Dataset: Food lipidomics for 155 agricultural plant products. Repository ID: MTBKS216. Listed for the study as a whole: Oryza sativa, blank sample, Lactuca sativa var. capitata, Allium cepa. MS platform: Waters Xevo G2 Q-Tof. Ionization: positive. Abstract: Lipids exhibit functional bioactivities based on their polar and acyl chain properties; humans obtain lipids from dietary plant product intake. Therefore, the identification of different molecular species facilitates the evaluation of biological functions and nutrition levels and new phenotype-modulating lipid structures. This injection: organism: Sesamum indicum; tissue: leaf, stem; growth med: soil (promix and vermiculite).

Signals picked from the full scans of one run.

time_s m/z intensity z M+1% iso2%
113 504.3150 5.1e2 - - -
113 599.4125 4.1e2 - - -
113 616.4173 4.6e2 - - -
113 745.4152 4.4e2 - - -
113 619.4303 8.9e2 - - -
113 171.1478 6.4e2 - - -
113 600.4118 5.0e2 - - -
113 617.4133 4.8e2 - - -
113 497.2850 3.2e2 - - -
114 199.1701 6.3e2 - - -
114 147.9319 9.2e2 - - -
114 344.3173 3.3e2 - - -
114 1340.3932 6.2e2 1 61 -
114 1341.0733 5.8e2 - - -
114 1013.0418 3.5e2 - - -
114 627.4442 3.2e2 - - -
114 321.2206 3.1e2 - - -
114 1009.2966 1.1e3 - - -
114 441.3741 7.1e2 1 39 -
114 1340.7366 6.8e2 - - -
114 603.4462 3.9e2 - - -
115 740.4507 1.4e3 - - -
115 181.1263 7.0e2 - - -
115 1010.0690 5.1e2 - - -
115 1340.3711 3.4e2 - - -
115 754.4782 2.9e2 - - -
115 615.4118 5.6e2 - - -
115 633.4018 4.1e2 - - -
115 351.2519 5.2e2 - - -
115 441.3685 5.0e2 - - -
115 497.2696 4.2e2 - - -
115 522.3572 1.0e3 1 28 -
115 1006.5650 7.8e2 - - -
115 615.4039 5.0e2 - - -
115 437.3410 3.8e2 - - -
115 619.4158 3.2e2 - - -
116 1009.3107 8.7e2 2 115 -
116 1009.7910 8.3e2 - - -
116 170.1298 6.1e2 - - -
116 617.4153 4.5e2 - - -
116 1345.0902 3.3e2 - - -
116 203.0520 3.0e2 - - -
116 455.3546 8.0e2 - - -
116 1184.5517 6.1e2 - - -
116 397.2645 4.4e2 - - -
116 558.3274 1.5e3 1 23 -
116 1009.0469 8.2e2 2 106 -
116 602.4350 8.0e2 - - -
116 1010.0487 7.5e2 - - -
116 584.4109 7.0e2 - - -
116 1340.4125 6.6e2 1 34 -
116 454.2935 6.3e2 - - -
116 1345.7505 3.1e2 - - -
116 585.4309 6.2e2 1 50 -
116 1005.3013 5.4e2 - - -
116 1008.8004 3.7e2 - - -
117 335.2691 4.8e2 - - -
117 874.5141 3.4e2 - - -
117 1009.0594 8.4e2 1 68 -
118 1184.5356 6.6e2 - - -
118 319.2821 4.8e2 - - -
118 674.4228 3.8e2 - - -
118 522.3489 6.5e2 - - -
118 616.4044 3.3e2 - - -
118 854.5210 3.0e2 - - -
118 646.4446 3.0e2 - - -
119 497.3436 7.5e2 - - -
119 745.3933 7.3e2 - - -
119 599.4093 6.9e2 - - -
119 188.9620 3.2e2 - - -
119 459.1693 3.2e2 - - -
119 114.0934 2.9e2 - - -
119 370.2925 7.5e2 - - -
119 745.4043 7.1e2 - - -
119 1184.5814 5.6e2 - - -
119 704.4828 3.9e2 - - -
119 199.1709 3.5e2 - - -
120 394.2768 7.3e2 - - -
120 275.2618 5.7e2 - - -
120 600.4366 4.1e2 - - -
120 262.2247 6.3e2 - - -
120 787.4948 6.1e2 - - -
120 384.3102 4.4e2 - - -
120 354.2701 1.1e3 - - -
120 585.4224 5.0e2 - - -
120 742.4899 3.8e2 - - -
121 275.2526 6.3e2 - - -
121 784.4733 5.3e2 - - -
121 1005.5472 3.0e2 - - -
121 171.1493 7.3e2 - - -
121 740.4597 7.9e2 - - -
121 170.1294 5.7e2 - - -
121 785.4981 2.9e2 - - -
121 617.4153 5.5e2 - - -
122 676.4561 1.0e3 - - -
122 583.4127 1.4e3 - - -
122 687.4471 6.9e2 - - -
122 633.4048 5.3e2 - - -
122 149.9282 9.1e2 - - -
122 692.4543 6.4e2 - - -
